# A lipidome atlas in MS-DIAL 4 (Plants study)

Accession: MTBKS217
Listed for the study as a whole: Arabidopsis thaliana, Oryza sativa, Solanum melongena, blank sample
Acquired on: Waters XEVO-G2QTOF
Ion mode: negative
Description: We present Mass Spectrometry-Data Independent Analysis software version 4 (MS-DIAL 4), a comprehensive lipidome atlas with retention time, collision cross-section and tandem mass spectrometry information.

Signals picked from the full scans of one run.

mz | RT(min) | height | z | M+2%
255.8255 | 8.37 | 5.4e2 | - | -
696.4751 | 8.37 | 2.8e2 | - | -
162.8418 | 8.37 | 2.6e2 | - | -
144.8825 | 8.38 | 5.4e2 | - | -
110.0395 | 8.38 | 2.9e2 | - | -
243.9028 | 8.38 | 2.4e2 | - | -
671.4609 | 8.39 | 4.9e2 | - | -
136.0517 | 8.39 | 5.8e2 | - | -
134.0357 | 8.39 | 4.7e2 | - | -
106.0432 | 8.39 | 4.0e2 | - | -
201.9572 | 8.40 | 3.5e2 | - | -
219.8445 | 8.40 | 3.4e2 | - | -
107.0277 | 8.40 | 2.8e2 | - | -
219.8479 | 8.40 | 4.1e2 | - | -
158.8895 | 8.41 | 4.0e2 | - | -
937.5539 | 8.41 | 2.8e2 | - | -
195.8108 | 8.43 | 3.7e2 | - | -
123.0543 | 8.43 | 2.6e2 | - | -
127.0501 | 8.43 | 4.3e2 | - | -
938.5177 | 8.44 | 2.9e2 | - | -
148.0515 | 8.44 | 3.2e2 | - | -
231.9354 | 8.44 | 3.0e2 | - | -
137.0310 | 8.44 | 3.0e2 | - | -
112.9856 | 8.44 | 3.1e2 | - | -
120.0561 | 8.44 | 2.8e2 | - | -
144.9233 | 8.44 | 2.4e2 | - | -
159.9776 | 8.45 | 5.5e2 | - | -
485.2776 | 8.45 | 2.2e2 | - | -
255.8235 | 8.45 | 3.8e2 | - | -
201.9579 | 8.45 | 3.4e2 | - | -
669.4508 | 8.45 | 2.5e2 | - | -
110.0356 | 8.46 | 3.6e2 | - | -
693.4490 | 8.46 | 2.4e2 | - | -
101.9340 | 8.46 | 4.5e2 | - | -
187.9451 | 8.46 | 3.2e2 | - | -
121.0396 | 8.46 | 3.0e2 | - | -
180.8624 | 8.46 | 2.2e2 | - | -
142.8856 | 8.47 | 3.8e2 | - | -
320.7210 | 8.47 | 3.5e2 | - | -
221.8411 | 8.47 | 3.4e2 | - | -
124.0517 | 8.48 | 6.3e2 | - | -
231.9287 | 8.48 | 4.1e2 | - | -
245.9520 | 8.49 | 2.6e2 | - | -
255.8215 | 8.49 | 3.5e2 | - | -
137.0082 | 8.50 | 4.3e2 | - | -
219.8448 | 8.50 | 4.8e2 | - | -
110.0331 | 8.50 | 2.7e2 | - | -
245.9491 | 8.51 | 2.6e2 | - | -
106.0417 | 8.51 | 4.6e2 | - | -
938.5401 | 8.51 | 2.3e2 | - | -
136.0516 | 8.52 | 4.8e2 | - | -
110.0415 | 8.52 | 3.3e2 | - | -
245.9443 | 8.53 | 4.2e2 | - | -
231.9345 | 8.53 | 3.3e2 | - | -
159.9732 | 8.53 | 2.8e2 | - | -
134.0366 | 8.54 | 5.2e2 | - | -
231.9309 | 8.54 | 4.8e2 | - | -
197.8118 | 8.54 | 3.2e2 | - | -
102.9349 | 8.54 | 2.5e2 | - | -
144.8819 | 8.55 | 5.9e2 | - | -
377.2717 | 8.55 | 2.4e2 | - | -
142.8821 | 8.55 | 3.7e2 | - | -
707.6384 | 8.55 | 3.6e2 | - | -
148.0532 | 8.55 | 2.8e2 | - | -
110.0366 | 8.56 | 3.8e2 | - | -
182.8364 | 8.56 | 2.5e2 | - | -
159.9765 | 8.57 | 4.8e2 | - | -
123.0560 | 8.57 | 4.9e2 | - | -
187.9425 | 8.57 | 4.5e2 | - | -
322.7174 | 8.57 | 2.4e2 | - | -
204.9382 | 8.58 | 2.9e2 | - | -
124.0485 | 8.58 | 5.1e2 | - | -
671.4626 | 8.58 | 3.7e2 | - | -
257.8189 | 8.58 | 2.5e2 | - | -
357.8866 | 8.58 | 2.3e2 | - | -
146.9659 | 8.59 | 4.7e2 | - | -
693.4560 | 8.59 | 3.0e2 | - | -
199.8070 | 8.59 | 3.3e2 | - | -
245.9477 | 8.60 | 3.6e2 | - | -
669.4462 | 8.60 | 2.6e2 | - | -
937.5326 | 8.60 | 2.4e2 | - | -
159.9799 | 8.61 | 6.0e2 | - | -
695.4703 | 8.61 | 4.4e2 | - | -
937.5486 | 8.61 | 2.5e2 | - | -
162.8970 | 8.61 | 2.4e2 | - | -
221.8433 | 8.61 | 2.2e2 | - | -
137.0100 | 8.63 | 3.5e2 | - | -
150.0673 | 8.63 | 2.9e2 | - | -
226.9012 | 8.63 | 2.5e2 | - | -
231.9312 | 8.63 | 4.4e2 | - | -
146.8819 | 8.63 | 2.3e2 | - | -
156.9800 | 8.63 | 2.9e2 | - | -
219.8456 | 8.64 | 3.7e2 | - | -
110.0357 | 8.64 | 3.6e2 | - | -
195.8089 | 8.64 | 3.6e2 | - | -
137.0389 | 8.64 | 2.9e2 | - | -
201.9568 | 8.65 | 2.4e2 | - | -
138.0171 | 8.65 | 2.3e2 | - | -
112.9852 | 8.66 | 3.1e2 | - | -
243.9548 | 8.67 | 2.6e2 | - | -
255.8232 | 8.67 | 3.6e2 | - | -
221.8427 | 8.67 | 2.6e2 | - | -
146.9670 | 8.68 | 4.0e2 | - | -
127.0521 | 8.68 | 2.6e2 | - | -
120.0556 | 8.68 | 2.5e2 | - | -
136.0529 | 8.69 | 4.1e2 | - | -
134.0349 | 8.69 | 3.1e2 | - | -
257.8228 | 8.69 | 2.9e2 | - | -
156.8942 | 8.69 | 4.2e2 | - | -
245.9484 | 8.69 | 2.9e2 | - | -
122.0358 | 8.69 | 2.8e2 | - | -
693.4622 | 8.69 | 2.4e2 | - | -
121.0422 | 8.70 | 2.7e2 | - | -
150.0705 | 8.70 | 2.6e2 | - | -
231.9326 | 8.70 | 5.5e2 | - | -
129.0186 | 8.70 | 3.4e2 | - | -
195.8167 | 8.70 | 2.3e2 | - | -
124.0507 | 8.71 | 6.6e2 | - | -
123.0570 | 8.71 | 3.5e2 | - | -
197.8099 | 8.71 | 2.9e2 | - | -
102.9333 | 8.71 | 2.4e2 | - | -
106.0405 | 8.72 | 4.0e2 | - | -
106.0421 | 8.72 | 4.6e2 | - | -
195.8085 | 8.72 | 2.9e2 | - | -
201.9550 | 8.72 | 2.4e2 | - | -
142.8842 | 8.73 | 3.9e2 | - | -
146.9666 | 8.73 | 4.5e2 | - | -
257.8189 | 8.73 | 3.1e2 | - | -
243.9544 | 8.73 | 2.5e2 | - | -
255.8284 | 8.74 | 3.6e2 | - | -
119.9484 | 8.74 | 2.3e2 | - | -
137.0112 | 8.74 | 3.0e2 | - | -
142.8871 | 8.75 | 2.3e2 | - | -
485.2889 | 8.75 | 3.2e2 | - | -
226.8971 | 8.75 | 2.9e2 | - | -
124.0524 | 8.75 | 5.2e2 | - | -
187.9447 | 8.75 | 4.5e2 | - | -
127.0534 | 8.76 | 3.3e2 | - | -
722.6536 | 8.76 | 3.8e2 | - | -
148.0508 | 8.77 | 3.4e2 | - | -
117.0155 | 8.77 | 2.3e2 | - | -
121.0439 | 8.78 | 2.9e2 | - | -
722.6663 | 8.78 | 6.2e2 | - | -
255.8211 | 8.78 | 4.0e2 | - | -
245.9462 | 8.78 | 3.6e2 | - | -
146.8776 | 8.78 | 2.9e2 | - | -
322.7136 | 8.78 | 2.4e2 | - | -
693.4435 | 8.78 | 2.9e2 | - | -
142.8830 | 8.79 | 3.6e2 | - | -
255.8262 | 8.79 | 3.6e2 | - | -
158.8925 | 8.79 | 2.7e2 | - | -
107.0224 | 8.80 | 3.5e2 | - | -
125.0353 | 8.80 | 2.5e2 | - | -
693.4577 | 8.80 | 4.7e2 | - | -
669.4504 | 8.80 | 3.2e2 | - | -
123.0551 | 8.81 | 5.5e2 | - | -
187.9426 | 8.81 | 4.0e2 | - | -
781.4519 | 8.81 | 3.7e2 | - | -
723.6512 | 8.81 | 3.0e2 | - | -
134.0342 | 8.81 | 2.8e2 | - | -
997.8090 | 8.81 | 4.3e2 | - | -
249.9832 | 8.81 | 2.4e2 | - | -
722.6542 | 8.81 | 5.1e2 | 1 | -
953.5179 | 8.81 | 3.7e2 | - | -
110.0358 | 8.82 | 4.3e2 | - | -
695.4672 | 8.82 | 6.2e2 | - | -
257.8207 | 8.82 | 5.5e2 | - | -
127.0492 | 8.82 | 3.3e2 | - | -
693.4441 | 8.83 | 5.4e2 | - | -
127.0525 | 8.83 | 3.3e2 | - | -
322.7236 | 8.83 | 2.7e2 | - | -
824.5457 | 8.83 | 2.5e2 | - | -
137.0088 | 8.83 | 2.3e2 | - | -
231.9341 | 8.83 | 4.8e2 | - | -
201.9540 | 8.83 | 3.2e2 | - | -
112.9862 | 8.83 | 2.9e2 | - | -
320.7167 | 8.83 | 2.3e2 | - | -
137.0282 | 8.83 | 2.3e2 | - | -
696.4680 | 8.84 | 2.5e2 | - | -
159.8939 | 8.84 | 2.4e2 | - | -
146.9236 | 8.84 | 2.4e2 | - | -
187.9435 | 8.84 | 5.5e2 | - | -
216.8806 | 8.84 | 3.0e2 | - | -
156.8974 | 8.84 | 2.9e2 | - | -
671.4614 | 8.85 | 6.0e2 | - | -
953.5301 | 8.85 | 5.4e2 | - | -
670.4554 | 8.85 | 2.8e2 | - | -
121.0315 | 8.85 | 3.2e2 | - | -
150.0679 | 8.85 | 2.7e2 | - | -
357.8788 | 8.85 | 2.3e2 | - | -
695.4761 | 8.86 | 6.5e2 | - | -
142.8828 | 8.86 | 5.4e2 | - | -
377.2737 | 8.86 | 3.2e2 | - | -
192.9295 | 8.86 | 2.4e2 | - | -
174.9541 | 8.86 | 2.3e2 | - | -
146.8811 | 8.86 | 2.2e2 | - | -
800.5468 | 8.86 | 2.2e2 | - | -
953.5113 | 8.86 | 5.3e2 | - | -
219.8456 | 8.86 | 4.7e2 | - | -
136.0520 | 8.86 | 3.7e2 | - | -
722.6641 | 8.86 | 2.4e2 | - | -
249.9757 | 8.87 | 3.6e2 | - | -
819.5253 | 8.87 | 3.3e2 | - | -
257.8184 | 8.87 | 2.7e2 | - | -
693.4494 | 8.87 | 5.6e2 | - | -
101.9355 | 8.87 | 4.0e2 | - | -
255.8243 | 8.87 | 3.6e2 | - | -
144.9246 | 8.88 | 3.2e2 | - | -
204.9393 | 8.88 | 2.3e2 | - | -
112.9972 | 8.88 | 2.2e2 | - | -
116.9297 | 8.89 | 4.6e2 | - | -
152.0448 | 8.89 | 2.6e2 | - | -
952.5217 | 8.89 | 6.7e2 | - | -
195.8129 | 8.89 | 2.6e2 | - | -
197.8057 | 8.89 | 2.4e2 | - | -
939.5255 | 8.89 | 5.4e2 | - | -
219.8422 | 8.89 | 3.3e2 | - | -
243.9555 | 8.89 | 2.9e2 | - | -
954.5255 | 8.89 | 2.6e2 | - | -
134.0320 | 8.90 | 2.5e2 | - | -
125.0351 | 8.90 | 2.9e2 | - | -
160.9766 | 8.90 | 2.5e2 | - | -
159.9764 | 8.91 | 5.8e2 | - | -
189.8643 | 8.91 | 2.6e2 | - | -
197.8094 | 8.91 | 3.5e2 | - | -
695.4631 | 8.91 | 3.5e2 | - | -
146.9628 | 8.91 | 3.0e2 | - | -
485.2856 | 8.91 | 2.7e2 | - | -
134.0375 | 8.91 | 2.5e2 | - | -
693.4483 | 8.92 | 3.8e2 | - | -
162.8927 | 8.92 | 2.9e2 | - | -
221.8467 | 8.92 | 2.3e2 | - | -
146.9671 | 8.92 | 4.0e2 | - | -
102.9330 | 8.93 | 2.7e2 | - | -
150.0681 | 8.94 | 2.3e2 | - | -
938.5421 | 8.95 | 6.0e2 | - | -
951.5181 | 8.95 | 4.3e2 | - | -
255.8239 | 8.95 | 2.3e2 | - | -
322.7144 | 8.95 | 3.4e2 | - | -
156.9828 | 8.95 | 2.4e2 | - | -
136.0521 | 8.95 | 4.3e2 | - | -
160.9764 | 8.95 | 2.6e2 | - | -
187.9441 | 8.96 | 5.1e2 | - | -
245.9475 | 8.96 | 3.7e2 | - | -
112.9997 | 8.96 | 2.6e2 | - | -
124.0539 | 8.96 | 4.0e2 | - | -
144.8836 | 8.96 | 3.7e2 | - | -
110.0378 | 8.97 | 4.3e2 | - | -
101.9303 | 8.97 | 3.0e2 | - | -
195.8092 | 8.97 | 3.8e2 | - | -
485.2860 | 8.97 | 2.4e2 | - | -
197.8075 | 8.98 | 5.9e2 | - | -
257.8214 | 8.98 | 3.1e2 | - | -
142.8809 | 8.98 | 2.4e2 | - | -
137.0365 | 8.98 | 2.5e2 | - | -
181.9361 | 8.99 | 2.2e2 | - | -
137.0088 | 8.99 | 3.0e2 | - | -
672.4764 | 8.99 | 2.4e2 | - | -
106.0420 | 9.00 | 3.8e2 | - | -
938.5415 | 9.00 | 2.3e2 | - | -
219.8445 | 9.01 | 3.3e2 | - | -
144.9246 | 9.01 | 4.1e2 | - | -
221.8413 | 9.01 | 3.7e2 | - | -
671.4635 | 9.01 | 3.2e2 | - | -
142.8820 | 9.02 | 4.4e2 | - | -
695.4674 | 9.02 | 2.3e2 | - | -
951.5229 | 9.02 | 5.8e2 | 1 | -
320.7161 | 9.02 | 2.6e2 | - | -
102.9339 | 9.02 | 2.5e2 | - | -
952.5094 | 9.02 | 2.4e2 | - | -
257.8152 | 9.03 | 3.1e2 | - | -
160.8915 | 9.03 | 2.4e2 | - | -
121.0386 | 9.03 | 2.4e2 | - | -
195.8120 | 9.03 | 4.1e2 | - | -
148.0514 | 9.04 | 4.9e2 | - | -
127.0509 | 9.04 | 2.7e2 | - | -
485.2856 | 9.04 | 2.6e2 | - | -
162.8911 | 9.04 | 2.6e2 | - | -
123.0558 | 9.04 | 4.0e2 | - | -
125.0346 | 9.04 | 2.4e2 | - | -
219.8499 | 9.05 | 3.1e2 | - | -
144.9230 | 9.06 | 2.6e2 | - | -
156.9795 | 9.06 | 2.6e2 | - | -
159.9773 | 9.07 | 5.1e2 | - | -
136.0546 | 9.08 | 3.7e2 | - | -
219.8450 | 9.08 | 3.5e2 | - | -
112.9963 | 9.08 | 3.1e2 | - | -
134.0357 | 9.08 | 2.8e2 | - | -
107.0239 | 9.08 | 2.5e2 | - | -
127.0518 | 9.09 | 3.9e2 | - | -
145.0492 | 9.09 | 2.6e2 | - | -
136.0475 | 9.09 | 3.0e2 | - | -
377.2747 | 9.10 | 2.7e2 | - | -
106.0401 | 9.10 | 2.7e2 | - | -
102.9334 | 9.10 | 2.6e2 | - | -
121.0407 | 9.10 | 3.9e2 | - | -
112.9848 | 9.11 | 2.9e2 | - | -
120.0545 | 9.11 | 2.4e2 | - | -
146.9683 | 9.11 | 2.3e2 | - | -
124.0511 | 9.12 | 5.7e2 | - | -
485.2758 | 9.12 | 2.4e2 | - | -
159.8934 | 9.12 | 2.4e2 | - | -
187.9433 | 9.12 | 4.4e2 | - | -
231.9295 | 9.12 | 3.4e2 | - | -
134.0379 | 9.12 | 2.8e2 | - | -
112.9881 | 9.12 | 2.2e2 | - | -
671.4777 | 9.13 | 2.7e2 | - | -
255.8187 | 9.14 | 3.0e2 | - | -
146.9652 | 9.14 | 2.9e2 | - | -
101.9337 | 9.15 | 3.1e2 | - | -
111.0181 | 9.15 | 3.4e2 | - | -
159.9780 | 9.15 | 4.9e2 | - | -
123.0539 | 9.16 | 2.5e2 | - | -
195.8112 | 9.16 | 2.4e2 | - | -
693.4403 | 9.16 | 2.9e2 | 1 | -
257.8198 | 9.17 | 3.3e2 | - | -
110.0363 | 9.18 | 3.2e2 | - | -
196.8880 | 9.18 | 2.2e2 | - | -
148.0533 | 9.18 | 3.8e2 | - | -
146.9287 | 9.18 | 2.9e2 | - | -
951.5161 | 9.18 | 3.4e2 | - | -
226.8983 | 9.19 | 3.1e2 | - | -
221.8467 | 9.19 | 2.6e2 | - | -
123.0184 | 9.19 | 2.9e2 | - | -
116.9302 | 9.19 | 2.5e2 | - | -
144.8832 | 9.20 | 4.5e2 | - | -
195.8117 | 9.20 | 3.2e2 | - | -
693.4528 | 9.20 | 3.1e2 | - | -
106.0400 | 9.20 | 5.1e2 | - | -
124.0500 | 9.21 | 4.0e2 | - | -
255.8237 | 9.21 | 3.5e2 | - | -
695.4700 | 9.21 | 2.9e2 | - | -
952.5138 | 9.21 | 3.5e2 | - | -
938.5338 | 9.21 | 3.7e2 | - | -
231.9341 | 9.22 | 5.8e2 | - | -
127.0531 | 9.22 | 2.2e2 | - | -
123.0578 | 9.22 | 3.3e2 | - | -
377.2835 | 9.22 | 3.2e2 | - | -
322.7141 | 9.22 | 2.4e2 | - | -
243.9500 | 9.23 | 3.3e2 | - | -
150.0667 | 9.23 | 3.5e2 | - | -
197.8097 | 9.23 | 3.2e2 | - | -
672.4642 | 9.23 | 2.6e2 | - | -
137.0347 | 9.23 | 2.6e2 | - | -
671.4635 | 9.23 | 2.6e2 | - | -
130.0413 | 9.23 | 2.4e2 | - | -
177.9121 | 9.24 | 3.1e2 | - | -
107.0238 | 9.25 | 3.1e2 | - | -
148.0492 | 9.25 | 2.7e2 | - | -
671.4734 | 9.26 | 4.1e2 | - | -
134.0358 | 9.26 | 4.5e2 | - | -
190.8896 | 9.27 | 2.5e2 | - | -
485.2802 | 9.28 | 2.8e2 | - | -
133.0405 | 9.28 | 2.2e2 | - | -
182.8361 | 9.28 | 2.7e2 | - | -
138.0198 | 9.28 | 2.4e2 | - | -
231.9335 | 9.29 | 5.3e2 | - | -
231.9289 | 9.29 | 5.2e2 | - | -
125.0359 | 9.29 | 3.9e2 | - | -
102.9319 | 9.29 | 2.4e2 | - | -
160.8933 | 9.29 | 2.2e2 | - | -
124.0537 | 9.29 | 5.1e2 | - | -
197.8048 | 9.29 | 3.2e2 | - | -
219.8433 | 9.29 | 2.7e2 | - | -
123.0547 | 9.30 | 4.5e2 | - | -
195.8081 | 9.30 | 3.0e2 | - | -
146.9629 | 9.30 | 2.9e2 | - | -
139.0514 | 9.30 | 4.0e2 | - | -
146.9662 | 9.31 | 3.2e2 | - | -
130.0435 | 9.31 | 2.2e2 | - | -
671.4604 | 9.31 | 3.4e2 | - | -
106.0378 | 9.31 | 3.0e2 | - | -
322.7105 | 9.31 | 2.3e2 | - | -
121.0396 | 9.31 | 2.4e2 | - | -
695.4672 | 9.33 | 3.5e2 | - | -
257.8201 | 9.33 | 3.1e2 | - | -
144.9242 | 9.33 | 4.0e2 | - | -
125.0357 | 9.34 | 2.6e2 | - | -
102.9359 | 9.34 | 2.5e2 | - | -
160.8900 | 9.34 | 2.3e2 | - | -
148.0530 | 9.34 | 3.1e2 | - | -
130.0405 | 9.34 | 2.5e2 | - | -
120.0578 | 9.35 | 2.2e2 | - | -
693.4544 | 9.36 | 4.1e2 | - | -
110.0356 | 9.36 | 4.0e2 | - | -
219.8474 | 9.36 | 3.3e2 | - | -
144.9286 | 9.36 | 2.8e2 | - | -
124.0505 | 9.36 | 3.5e2 | - | -
377.2680 | 9.37 | 4.5e2 | - | -
159.9793 | 9.38 | 4.2e2 | - | -
136.0542 | 9.38 | 3.1e2 | - | -
671.4731 | 9.38 | 3.9e2 | - | -
137.0344 | 9.38 | 3.3e2 | - | -
101.9338 | 9.39 | 3.3e2 | - | -
938.5431 | 9.39 | 2.5e2 | - | -
255.8248 | 9.39 | 3.9e2 | - | -
142.8833 | 9.40 | 4.0e2 | - | -
249.9804 | 9.40 | 2.6e2 | - | -
243.9564 | 9.40 | 2.6e2 | - | -
187.9386 | 9.40 | 4.3e2 | - | -
